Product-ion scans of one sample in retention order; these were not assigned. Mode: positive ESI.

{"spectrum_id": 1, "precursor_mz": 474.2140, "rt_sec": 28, "mz_values": [116.0337, 132.1014, 133.0603, 133.1046, 134.0444, 145.0494], "intensity_values": [3, 100, 12, 7, 17, 2]}

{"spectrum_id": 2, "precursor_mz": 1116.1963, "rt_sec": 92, "mz_values": [163.0388, 164.0422, 275.9715, 302.9955, 328.0037, 330.9897, 333.0280, 343.9974, 361.9893, 362.0064, 363.0171, 372.9984, 377.0840, 377.9820, 378.9874, 379.9958, 391.0110, 408.0135, 409.0217, 410.0280, 426.0254, 427.0307, 572.0618, 585.5650, 586.0673, 716.1021, 718.1192, 719.1208, 760.1122, 761.1058, 762.1088, 763.1141, 764.1169, 765.1163, 779.1106, 780.1187], "intensity_values": [59, 7, 6, 8, 4, 4, 4, 4, 4, 4, 7, 4, 5, 14, 7, 5, 5, 14, 28, 13, 6, 5, 5, 5, 5, 5, 8, 4, 8, 4, 100, 58, 20, 6, 5, 5]}

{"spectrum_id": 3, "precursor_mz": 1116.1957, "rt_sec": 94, "mz_values": [163.0387, 164.0416, 275.9725, 302.9948, 330.9892, 343.9994, 345.0052, 355.1028, 361.9883, 362.0075, 363.0159, 372.9999, 377.0840, 377.9828, 378.9893, 379.9960, 390.0039, 391.0108, 408.0136, 409.0224, 410.0281, 426.0245, 572.0610, 585.5646, 586.0677, 716.1021, 718.1193, 719.1234, 760.1114, 761.1049, 762.1089, 763.1143, 764.1185, 765.1207, 779.1119, 780.1192], "intensity_values": [49, 6, 5, 7, 5, 5, 4, 4, 5, 4, 4, 5, 5, 16, 9, 5, 4, 4, 11, 23, 12, 7, 6, 5, 5, 6, 8, 4, 8, 6, 100, 58, 19, 6, 4, 6]}

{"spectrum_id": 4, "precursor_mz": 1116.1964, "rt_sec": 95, "mz_values": [163.0387, 164.0421, 275.9719, 277.9875, 302.9957, 328.0034, 330.9897, 333.0263, 343.9972, 355.1028, 361.9879, 363.0156, 377.0841, 377.9822, 378.9889, 379.9957, 390.0035, 391.0102, 408.0140, 409.0213, 410.0271, 426.0239, 427.0313, 572.0603, 585.5659, 586.0673, 716.1014, 718.1193, 760.1122, 761.1130, 762.1090, 763.1136, 764.1173, 765.1190, 779.1131, 780.1198], "intensity_values": [49, 4, 5, 4, 6, 5, 5, 4, 5, 5, 4, 5, 4, 16, 5, 5, 6, 6, 11, 26, 10, 6, 4, 5, 4, 4, 5, 8, 7, 5, 100, 54, 19, 7, 4, 6]}

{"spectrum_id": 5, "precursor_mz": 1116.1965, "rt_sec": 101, "mz_values": [145.0284, 163.0383, 164.0421, 275.9710, 302.9945, 326.9918, 330.9897, 333.0253, 343.9956, 355.1020, 361.9880, 362.0064, 363.0138, 377.0862, 377.9809, 378.9857, 390.0025, 391.0097, 395.9923, 408.0134, 409.0207, 410.0272, 426.0255, 427.0296, 469.0457, 570.0464, 572.0611, 716.1021, 718.1196, 760.1121, 761.1099, 762.1076, 763.1132, 764.1129, 765.1176, 780.1210], "intensity_values": [4, 69, 7, 6, 7, 4, 5, 4, 4, 11, 7, 4, 4, 8, 17, 7, 4, 4, 4, 13, 23, 7, 5, 3, 5, 3, 4, 5, 5, 9, 5, 100, 51, 19, 6, 5]}

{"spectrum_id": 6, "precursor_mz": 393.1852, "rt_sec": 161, "mz_values": [105.0683, 122.0794, 127.0392, 131.0484, 133.0645, 149.0230, 150.0261, 153.0677, 167.0336, 175.0758, 177.0541, 311.1661, 391.0994, 391.1474, 393.1888], "intensity_values": [2, 2, 3, 2, 2, 76, 5, 2, 4, 2, 2, 3, 2, 3, 100]}

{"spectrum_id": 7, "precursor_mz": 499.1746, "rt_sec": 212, "mz_values": [121.0279, 131.0488, 137.0598, 139.0379, 140.0413, 145.0294, 145.0486, 147.0444, 151.0399, 163.0385, 175.1317, 177.0540, 255.1248, 256.1294, 298.1351, 323.0731, 333.1704, 363.0899, 499.1786], "intensity_values": [1, 1, 1, 1, 1, 1, 1, 1, 1, 1, 1, 1, 1, 1, 1, 1, 1, 1, 100]}

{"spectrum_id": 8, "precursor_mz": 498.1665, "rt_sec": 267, "mz_values": [105.0707, 107.0477, 107.9648, 120.0563, 147.0801, 158.0732, 159.0793, 161.0960, 163.1123, 165.9709, 178.9784, 191.9870, 206.9725, 211.9760, 216.0249, 220.9887, 226.9982, 239.0006, 245.1140, 246.0342, 250.0299, 250.0651, 251.0684, 252.0079, 253.9858, 268.0426, 271.9984, 272.9994, 274.0269, 292.0382, 297.0643, 387.0528, 388.0574, 443.1145, 444.1175, 498.1716], "intensity_values": [21, 67, 16, 21, 55, 26, 16, 29, 35, 22, 54, 23, 15, 25, 16, 24, 15, 17, 17, 38, 22, 75, 27, 15, 36, 16, 77, 15, 18, 41, 22, 26, 19, 100, 27, 55]}

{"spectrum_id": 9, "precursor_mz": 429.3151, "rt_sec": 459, "mz_values": [107.9657, 119.0836, 131.9588, 133.0883, 142.9362, 144.0613, 158.9639, 184.8869, 226.9520, 226.9802, 227.9614, 233.9128, 279.9199, 291.0423, 295.0951, 296.9024, 301.1411, 305.8402, 311.1272, 311.2942, 313.2744, 315.1909, 324.3272, 325.3277, 371.1533, 385.1047, 386.1934, 427.3407, 429.3188], "intensity_values": [1, 1, 1, 1, 1, 1, 8, 2, 16, 1, 1, 1, 1, 1, 1, 1, 1, 1, 2, 1, 1, 1, 10, 3, 1, 1, 1, 1, 100]}

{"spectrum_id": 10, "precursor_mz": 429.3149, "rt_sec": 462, "mz_values": [96.9209, 107.9676, 109.1021, 114.0511, 121.0997, 132.9869, 133.0867, 158.9636, 174.1354, 184.8873, 226.9517, 227.9546, 278.0232, 291.0459, 294.9365, 311.1276, 324.3271, 325.3297, 339.3278, 343.2226, 362.9272, 385.1784, 425.3224, 426.2668, 427.3387, 429.3188], "intensity_values": [1, 1, 1, 1, 1, 1, 1, 13, 1, 1, 19, 1, 1, 1, 1, 2, 9, 2, 1, 1, 1, 1, 1, 1, 1, 100]}

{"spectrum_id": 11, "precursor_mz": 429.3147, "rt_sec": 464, "mz_values": [105.0710, 107.9667, 120.0147, 122.0813, 128.9528, 135.0021, 140.0683, 142.0766, 155.0109, 158.9635, 184.8888, 204.0063, 210.9144, 216.9247, 224.0895, 224.9265, 226.9511, 227.9527, 228.9553, 243.8525, 254.9493, 294.9386, 295.9431, 297.2383, 311.1259, 324.3257, 325.3289, 330.8419, 343.2244, 344.2245, 345.1988, 362.9227, 382.7869, 425.2130, 426.2165, 429.3177], "intensity_values": [1, 2, 1, 2, 2, 3, 1, 1, 2, 29, 3, 1, 1, 2, 1, 1, 52, 2, 1, 1, 2, 5, 1, 1, 3, 20, 7, 1, 3, 1, 1, 2, 1, 2, 1, 100]}

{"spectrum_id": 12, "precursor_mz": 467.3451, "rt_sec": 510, "mz_values": [107.9660, 120.9862, 122.0804, 128.9530, 129.9876, 135.0029, 140.0672, 158.9641, 184.8889, 226.9542, 260.9489, 261.1124, 264.9277, 270.9741, 294.9389, 311.2574, 312.2630, 332.8217, 339.1840, 385.2919, 386.2962, 387.2996, 399.1810, 465.2191, 465.2888, 465.3357, 467.3492], "intensity_values": [2, 2, 2, 4, 2, 6, 3, 2, 6, 3, 1, 1, 2, 2, 1, 2, 2, 1, 1, 60, 13, 2, 2, 6, 1, 6, 100]}

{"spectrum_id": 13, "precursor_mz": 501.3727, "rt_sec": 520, "mz_values": [158.9638, 184.8882, 216.9233, 226.9513, 227.9536, 252.8772, 294.9371, 320.8612, 362.9261, 499.1849, 501.3758], "intensity_values": [22, 13, 3, 92, 4, 2, 6, 3, 3, 2, 100]}

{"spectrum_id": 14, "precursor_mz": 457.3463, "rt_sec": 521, "mz_values": [107.9657, 109.1013, 120.9659, 128.9529, 129.9887, 133.0839, 135.0023, 142.9388, 144.0638, 151.0704, 167.9215, 182.8949, 184.8888, 195.0011, 206.0498, 226.9500, 252.8766, 253.8771, 260.8879, 273.0287, 275.8935, 320.8638, 335.2569, 336.2590, 357.2403, 381.3036, 413.1839, 414.1859, 437.2064, 438.2152, 453.7274, 455.1891, 455.2159, 455.3373, 455.3644, 457.3495], "intensity_values": [3, 1, 2, 1, 1, 1, 1, 1, 1, 1, 1, 1, 7, 1, 1, 1, 3, 1, 1, 2, 1, 3, 1, 1, 1, 1, 3, 1, 1, 1, 1, 7, 14, 2, 1, 100]}

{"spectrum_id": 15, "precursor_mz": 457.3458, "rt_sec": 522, "mz_values": [107.9661, 120.9644, 128.9531, 129.9866, 135.0024, 144.0621, 156.0410, 158.9648, 161.0933, 178.8780, 184.8877, 216.9219, 226.9524, 243.9414, 252.8767, 273.0302, 297.9403, 317.2019, 320.8652, 335.2603, 336.2630, 357.2445, 358.2505, 363.3108, 373.2346, 398.2472, 413.1839, 413.2669, 414.1908, 437.2062, 453.7345, 455.1882, 455.2167, 455.2926, 455.3384, 457.3497], "intensity_values": [3, 2, 2, 1, 1, 1, 1, 2, 1, 1, 6, 1, 1, 1, 6, 2, 1, 1, 3, 2, 2, 1, 1, 1, 1, 1, 4, 1, 1, 2, 1, 8, 20, 1, 1, 100]}

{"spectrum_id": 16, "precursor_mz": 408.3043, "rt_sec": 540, "mz_values": [107.9658, 108.0419, 124.0367, 127.0219, 135.0023, 136.0728, 150.0890, 152.0681, 158.9641, 164.1044, 166.0839, 178.1216, 184.8890, 192.1359, 195.1222, 206.1525, 206.8929, 216.9224, 220.1690, 221.1749, 222.1833, 236.1622, 237.1671, 248.1635, 250.1782, 251.1809, 266.1731, 267.1745, 339.1579, 340.1606, 360.3238, 362.3037, 405.1770, 405.2033, 406.2928, 406.3281], "intensity_values": [8, 8, 5, 4, 40, 13, 17, 6, 4, 12, 6, 16, 10, 11, 8, 12, 4, 6, 6, 13, 4, 48, 5, 9, 100, 19, 25, 4, 40, 6, 13, 6, 5, 6, 13, 12]}

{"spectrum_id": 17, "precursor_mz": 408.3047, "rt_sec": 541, "mz_values": [108.0421, 122.0569, 132.9867, 135.0025, 136.0730, 150.0893, 152.0696, 158.9622, 164.1048, 178.1194, 180.0984, 184.8890, 192.1367, 194.1142, 206.1510, 207.1568, 216.9230, 220.1678, 221.1751, 236.1625, 237.1670, 248.1623, 250.1784, 251.1807, 266.1725, 269.8657, 270.9790, 339.1569, 340.1596, 341.1510, 360.3239, 362.3024, 405.1732, 405.2094, 406.2945, 406.3291], "intensity_values": [8, 11, 8, 27, 15, 28, 6, 7, 9, 19, 6, 9, 14, 5, 19, 5, 19, 11, 15, 57, 6, 18, 100, 15, 28, 11, 7, 50, 15, 7, 17, 5, 7, 7, 8, 28]}

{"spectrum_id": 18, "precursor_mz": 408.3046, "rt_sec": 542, "mz_values": [107.9655, 122.0564, 132.9851, 135.0023, 136.0723, 150.0890, 158.9632, 164.1044, 166.0829, 178.1191, 184.8885, 192.1350, 200.8610, 216.9219, 220.1680, 221.1748, 226.9533, 236.1617, 248.1616, 250.1773, 251.1807, 252.8754, 266.1715, 268.8490, 269.8640, 339.1571, 340.1610, 343.2232, 360.3212, 361.3275, 362.3021, 363.3080, 405.1718, 405.2611, 406.2915, 406.3280], "intensity_values": [14, 6, 10, 56, 14, 21, 10, 10, 9, 7, 18, 9, 7, 5, 8, 15, 7, 41, 8, 100, 19, 8, 30, 8, 7, 64, 11, 6, 21, 8, 8, 6, 12, 6, 8, 29]}

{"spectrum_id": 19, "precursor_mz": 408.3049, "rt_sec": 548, "mz_values": [108.0414, 122.0567, 132.9872, 135.0023, 136.0724, 137.0227, 138.0517, 150.0883, 164.1048, 165.0176, 166.0833, 178.1196, 179.1255, 184.8882, 192.1356, 195.1220, 206.1506, 206.8950, 216.9228, 220.1679, 221.1746, 236.1621, 248.1619, 250.1782, 251.1819, 252.8746, 266.1728, 270.9769, 339.1572, 340.1636, 360.3226, 361.3256, 362.3010, 405.1720, 406.1752, 406.3281], "intensity_values": [13, 9, 15, 50, 16, 5, 5, 23, 17, 26, 5, 15, 5, 22, 19, 5, 18, 5, 17, 7, 15, 42, 10, 100, 16, 8, 11, 5, 50, 5, 25, 10, 8, 16, 8, 52]}

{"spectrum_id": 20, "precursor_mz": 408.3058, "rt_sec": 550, "mz_values": [107.9665, 108.0414, 122.0575, 124.0361, 132.9859, 135.0018, 136.0720, 138.0523, 142.9384, 150.0874, 158.9634, 164.1036, 165.0179, 178.1214, 184.8871, 185.8855, 192.1346, 194.1130, 206.1512, 216.9222, 220.1662, 221.1757, 226.9515, 236.1612, 248.1615, 250.1776, 251.1824, 266.1722, 270.9776, 339.1577, 340.1635, 360.3227, 361.3259, 362.3042, 405.1733, 406.3289], "intensity_values": [8, 8, 10, 9, 7, 64, 7, 8, 5, 6, 14, 19, 24, 16, 13, 5, 8, 5, 19, 15, 10, 10, 5, 25, 5, 72, 9, 20, 11, 38, 7, 89, 22, 8, 16, 100]}

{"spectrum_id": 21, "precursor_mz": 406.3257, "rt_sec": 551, "mz_values": [122.0563, 128.9532, 135.0029, 150.0908, 164.1042, 165.0184, 184.8890, 200.8606, 206.1522, 221.1747, 236.1624, 250.1784, 266.1738, 267.0978, 270.9771, 339.1581, 340.1601, 360.3246, 361.3282, 362.3305, 406.3299], "intensity_values": [2, 2, 13, 3, 2, 2, 3, 2, 2, 2, 5, 10, 3, 2, 2, 8, 2, 77, 15, 2, 100]}

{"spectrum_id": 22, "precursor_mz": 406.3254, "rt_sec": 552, "mz_values": [107.9669, 132.9869, 135.0026, 165.0190, 184.8889, 236.1609, 250.1776, 270.9790, 339.1576, 360.3244, 361.3279, 362.3295, 406.3302], "intensity_values": [1, 1, 9, 2, 2, 2, 3, 2, 4, 57, 15, 3, 100]}

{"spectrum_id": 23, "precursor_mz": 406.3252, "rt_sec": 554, "mz_values": [105.0696, 107.9657, 135.0028, 184.8897, 236.1607, 250.1782, 252.8765, 267.0963, 270.9765, 339.1597, 360.3240, 361.3264, 362.3289, 406.3298], "intensity_values": [1, 2, 9, 2, 1, 3, 2, 2, 1, 3, 55, 11, 1, 100]}

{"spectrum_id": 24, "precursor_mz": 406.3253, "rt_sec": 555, "mz_values": [107.9658, 132.9856, 135.0029, 158.9623, 184.8893, 250.1763, 252.8761, 267.0996, 339.1566, 360.3241, 361.3286, 362.3290, 406.3296], "intensity_values": [2, 1, 10, 2, 3, 1, 1, 2, 4, 58, 11, 2, 100]}

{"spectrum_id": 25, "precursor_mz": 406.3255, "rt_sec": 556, "mz_values": [107.9675, 129.9867, 132.9874, 135.0030, 184.8894, 202.9912, 250.1783, 252.8769, 267.0958, 268.8516, 269.8667, 270.9771, 339.1596, 360.3246, 361.3289, 362.3285, 406.3302], "intensity_values": [2, 1, 4, 16, 3, 1, 2, 2, 2, 2, 1, 1, 4, 54, 17, 2, 100]}

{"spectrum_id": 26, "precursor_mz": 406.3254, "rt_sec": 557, "mz_values": [107.9659, 128.9524, 132.9869, 135.0026, 158.9641, 184.8890, 200.8650, 202.9906, 204.9588, 216.9207, 226.9537, 250.1793, 252.8778, 267.0975, 268.1035, 269.8691, 270.9786, 292.8727, 339.1591, 360.3246, 361.3304, 406.3301], "intensity_values": [1, 2, 8, 26, 2, 6, 2, 2, 2, 2, 2, 2, 2, 4, 2, 2, 5, 2, 5, 74, 12, 100]}

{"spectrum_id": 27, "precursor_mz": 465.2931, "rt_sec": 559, "mz_values": [98.9837, 107.9669, 123.9410, 128.9539, 135.0033, 158.9641, 174.9372, 175.0357, 175.9537, 184.8889, 216.9224, 226.9519, 243.9420, 250.1760, 252.8779, 264.9306, 270.9805, 335.1649, 362.9268, 377.2877, 385.2969, 391.2259, 392.2324, 406.3295, 407.3323, 409.2383, 417.2764, 418.2785, 432.3018, 433.3042, 434.3072, 447.2885, 458.1603, 461.2062, 463.2575, 463.2856], "intensity_values": [4, 11, 5, 20, 19, 15, 4, 6, 5, 16, 8, 24, 15, 4, 5, 7, 9, 5, 6, 5, 5, 21, 12, 7, 4, 10, 18, 8, 100, 32, 6, 6, 4, 4, 4, 15]}

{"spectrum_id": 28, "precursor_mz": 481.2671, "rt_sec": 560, "mz_values": [107.9658, 120.9881, 124.9384, 128.9531, 129.9853, 133.0860, 135.0034, 140.0699, 158.9652, 184.8889, 185.8891, 211.0352, 216.9231, 218.9201, 226.9524, 239.1514, 256.9626, 270.9813, 313.2762, 342.8676, 357.1522, 407.2009, 408.2005, 409.2082, 435.3696, 448.2760, 449.2787, 450.2788, 460.1972, 477.2034, 478.1990, 479.2164, 479.2800, 479.3498, 479.4392, 481.2715], "intensity_values": [7, 7, 7, 7, 5, 9, 6, 12, 22, 22, 5, 5, 31, 24, 37, 6, 5, 5, 7, 5, 7, 14, 8, 6, 6, 100, 26, 11, 5, 11, 6, 12, 8, 5, 12, 21]}

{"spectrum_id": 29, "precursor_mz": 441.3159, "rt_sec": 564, "mz_values": [98.9179, 106.9494, 107.9657, 128.9538, 150.9775, 158.9650, 184.8889, 200.8649, 216.9229, 218.9219, 226.9524, 238.9082, 240.9034, 242.8468, 243.9404, 260.8885, 267.9704, 269.8690, 284.8123, 286.8333, 301.1421, 306.8956, 308.8907, 347.9594, 359.2166, 371.1655, 373.2346, 383.1847, 421.3601, 438.3073, 438.3387, 439.1674, 439.2234, 439.3074, 439.3382, 441.3204], "intensity_values": [3, 2, 5, 3, 1, 14, 4, 2, 3, 2, 13, 4, 1, 2, 2, 2, 1, 2, 3, 2, 1, 6, 2, 1, 1, 1, 4, 5, 2, 1, 2, 1, 1, 1, 2, 100]}

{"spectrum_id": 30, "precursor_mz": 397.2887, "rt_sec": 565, "mz_values": [107.0476, 107.9671, 118.9696, 122.9241, 123.9405, 128.9525, 132.9862, 133.0619, 135.0032, 144.0604, 153.0546, 158.9631, 163.1132, 165.9824, 175.9550, 184.8876, 206.8923, 216.9248, 218.9204, 219.1773, 226.9509, 242.8513, 252.8808, 284.8574, 304.2648, 327.8241, 327.9281, 336.8895, 339.1587, 340.1620, 344.1767, 348.2486, 349.2365, 394.2577, 395.2390, 397.2941], "intensity_values": [1, 4, 1, 1, 2, 1, 1, 1, 5, 1, 1, 4, 1, 1, 1, 1, 1, 1, 1, 1, 1, 1, 1, 1, 1, 1, 1, 1, 2, 1, 1, 1, 1, 3, 1, 100]}

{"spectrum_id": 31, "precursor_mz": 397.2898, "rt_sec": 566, "mz_values": [107.9648, 117.0914, 118.9735, 120.9871, 123.9407, 128.9532, 129.9885, 135.0025, 144.0630, 145.0628, 158.9642, 175.9591, 184.8875, 191.0299, 216.9261, 219.1735, 226.9513, 229.0876, 243.9428, 247.0957, 259.1288, 292.8565, 302.2465, 307.8631, 325.2534, 327.1985, 338.8830, 339.1560, 348.2536, 350.2426, 357.1465, 394.2567, 395.2401, 395.2606, 395.2925, 397.2939], "intensity_values": [2, 1, 1, 1, 2, 2, 1, 6, 1, 1, 6, 1, 2, 1, 1, 3, 1, 1, 1, 1, 1, 1, 1, 1, 1, 1, 1, 2, 1, 1, 2, 3, 3, 1, 2, 100]}

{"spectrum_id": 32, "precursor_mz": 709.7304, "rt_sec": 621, "mz_values": [96.9208, 106.9507, 107.9663, 135.0025, 158.9640, 162.9977, 174.9386, 216.9225, 218.9201, 226.9518, 228.9552, 242.9258, 243.9409, 294.9393, 305.8716, 352.8987, 362.9258, 378.9018, 420.8854, 430.9149, 436.8580, 437.8759, 446.8873, 447.9039, 467.3093, 498.9033, 554.3744, 612.4144, 612.9140, 641.4337, 670.4570, 679.4600, 699.4800, 705.4870, 707.1665, 709.7364], "intensity_values": [8, 8, 16, 9, 87, 9, 8, 17, 8, 98, 6, 10, 10, 8, 6, 9, 21, 8, 8, 13, 9, 14, 8, 6, 8, 6, 10, 8, 6, 8, 7, 8, 7, 6, 16, 100]}

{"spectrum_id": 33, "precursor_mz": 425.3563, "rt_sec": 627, "mz_values": [132.9851, 134.9424, 135.0029, 150.9757, 158.9647, 162.9999, 184.8876, 216.9232, 217.9259, 218.9198, 226.9520, 227.9552, 253.8792, 286.9534, 288.1591, 291.0443, 355.0245, 357.1443, 359.1540, 369.2412, 421.3310, 422.3297, 423.1967, 423.2707, 423.3337, 425.3608], "intensity_values": [1, 1, 2, 1, 6, 1, 1, 1, 1, 16, 11, 2, 1, 1, 1, 3, 1, 1, 1, 1, 1, 1, 1, 1, 1, 100]}

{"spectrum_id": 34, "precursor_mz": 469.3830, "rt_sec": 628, "mz_values": [107.9660, 107.9765, 120.9854, 128.9515, 129.9873, 132.9871, 135.0028, 158.9645, 184.8882, 196.8632, 197.9750, 200.9510, 216.9238, 226.9519, 227.9552, 243.9418, 261.9113, 264.9288, 265.9622, 267.0968, 268.9618, 269.0740, 270.9782, 334.0648, 335.0857, 403.0717, 449.4081, 465.4214, 466.3186, 466.3778, 466.5366, 466.8139, 467.3732, 467.4065, 467.8106, 469.3868], "intensity_values": [1, 1, 1, 4, 9, 1, 2, 5, 2, 1, 1, 3, 3, 9, 1, 1, 1, 2, 17, 3, 2, 1, 1, 1, 2, 3, 1, 1, 2, 1, 1, 1, 2, 1, 1, 100]}

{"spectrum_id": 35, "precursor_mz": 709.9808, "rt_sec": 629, "mz_values": [106.9495, 107.9666, 117.0903, 129.9875, 135.0027, 158.9640, 162.9968, 174.9375, 216.9227, 218.9207, 226.9516, 242.9261, 294.9390, 352.8985, 362.9272, 415.9373, 420.8877, 430.9155, 434.9447, 435.2867, 436.8595, 437.8744, 438.2842, 447.9023, 498.9027, 566.8867, 583.3912, 612.9121, 641.4333, 670.4548, 679.4606, 699.4799, 702.8613, 709.9866], "intensity_values": [8, 8, 4, 4, 5, 53, 5, 4, 8, 5, 77, 10, 4, 4, 14, 5, 5, 14, 4, 4, 5, 10, 4, 5, 4, 6, 4, 4, 5, 5, 4, 4, 4, 100]}

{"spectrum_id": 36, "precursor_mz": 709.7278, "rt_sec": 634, "mz_values": [96.9213, 106.9498, 117.0902, 135.0022, 158.9637, 174.9386, 216.9232, 218.9201, 226.9517, 230.9846, 232.8968, 242.9270, 243.9418, 298.9701, 352.8979, 362.9276, 368.8707, 409.2663, 420.8839, 430.9150, 436.8609, 437.8756, 447.9038, 467.3074, 502.9367, 505.8625, 525.3516, 554.3743, 554.8757, 583.3939, 583.8922, 612.4112, 641.4363, 641.9340, 709.7366], "intensity_values": [3, 6, 4, 5, 34, 5, 10, 2, 49, 3, 3, 6, 5, 3, 3, 8, 2, 4, 4, 8, 3, 6, 4, 3, 3, 3, 3, 3, 4, 3, 3, 3, 4, 3, 100]}

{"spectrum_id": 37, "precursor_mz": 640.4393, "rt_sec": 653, "mz_values": [96.9211, 107.9660, 128.9539, 129.9873, 135.0024, 158.9635, 159.9681, 160.9689, 162.9975, 174.9373, 216.9228, 226.9515, 227.9549, 228.9541, 230.9829, 232.8960, 242.9263, 243.9417, 294.9394, 298.9737, 352.8985, 362.9268, 363.9305, 364.9319, 366.9620, 368.8719, 430.9153, 431.9182, 432.9202, 434.9477, 437.8730, 447.9057, 505.8663, 566.8901, 637.4774, 640.4446], "intensity_values": [5, 7, 4, 4, 6, 42, 4, 3, 7, 3, 5, 46, 11, 7, 3, 4, 5, 3, 5, 12, 7, 23, 6, 5, 3, 6, 12, 4, 3, 5, 5, 4, 3, 3, 3, 100]}

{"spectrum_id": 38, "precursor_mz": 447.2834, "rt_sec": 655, "mz_values": [106.9497, 107.9662, 108.9477, 128.9535, 135.0028, 158.9636, 174.0138, 174.9378, 175.0346, 175.9540, 177.0142, 226.9519, 227.9549, 242.9260, 243.9424, 244.9246, 244.9461, 264.9290, 390.2191, 443.3349, 444.3375, 445.2454, 445.2795, 445.3141, 447.2878], "intensity_values": [9, 11, 1, 6, 2, 15, 1, 5, 2, 2, 1, 34, 1, 22, 16, 2, 1, 1, 2, 3, 2, 1, 1, 1, 100]}

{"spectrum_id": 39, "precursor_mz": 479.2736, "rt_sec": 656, "mz_values": [107.9665, 111.1133, 129.9886, 132.9875, 135.0027, 136.0058, 149.0569, 158.9644, 174.9390, 206.1274, 207.1352, 216.9236, 218.9204, 226.9527, 242.9253, 243.9444, 270.9779, 271.9824, 273.0340, 275.0123, 283.1324, 295.1312, 296.1381, 297.1406, 309.1464, 313.1411, 345.1991, 413.1901, 413.2696, 424.2469, 448.2936, 451.2837, 461.4289, 462.4366, 476.4062, 479.2769], "intensity_values": [12, 3, 3, 5, 46, 6, 20, 36, 4, 11, 16, 45, 6, 27, 5, 8, 28, 8, 5, 4, 3, 100, 64, 11, 7, 5, 4, 3, 5, 4, 7, 14, 8, 5, 6, 94]}

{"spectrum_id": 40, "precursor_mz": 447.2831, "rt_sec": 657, "mz_values": [106.9497, 107.9659, 108.9477, 128.9525, 135.0025, 158.9636, 174.9380, 175.0359, 175.9532, 198.9557, 226.9518, 227.9557, 241.0435, 242.9256, 243.9420, 244.9233, 244.9407, 264.9289, 311.9286, 391.2197, 443.3345, 444.3090, 444.3408, 445.2784, 445.3164, 445.3456, 447.2877], "intensity_values": [11, 18, 2, 9, 2, 27, 13, 1, 5, 1, 52, 2, 1, 31, 25, 2, 1, 3, 2, 1, 7, 1, 3, 1, 2, 1, 100]}

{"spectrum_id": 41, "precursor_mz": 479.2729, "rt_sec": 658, "mz_values": [96.9209, 106.9702, 107.9663, 118.9694, 125.1067, 128.9513, 135.0029, 136.0058, 140.0683, 144.9262, 149.0569, 158.9635, 184.8885, 205.0466, 205.0854, 206.8930, 207.1334, 212.0340, 216.9225, 218.9186, 226.9519, 243.9407, 254.9508, 270.9770, 271.9826, 294.9431, 295.1306, 296.1370, 297.1419, 321.3222, 343.2221, 346.2060, 451.2839, 475.2914, 477.2337, 479.2764], "intensity_values": [9, 6, 9, 7, 9, 6, 100, 6, 10, 6, 28, 43, 6, 6, 6, 6, 8, 7, 50, 13, 68, 13, 6, 50, 8, 6, 78, 54, 15, 6, 6, 6, 9, 7, 7, 66]}

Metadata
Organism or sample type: Doronicum excebrum
MS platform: maXis
Preparation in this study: Freeze-dried plant material extracted with methanol three times; analysed on a maXis qTOF mass spectrometer.
Sample: material: aerial parts; method: maXis qTOF; extract: methanol
Title: Doronicum excebrum aerial and root extracts
Tags: Plant, Extracts
MassIVE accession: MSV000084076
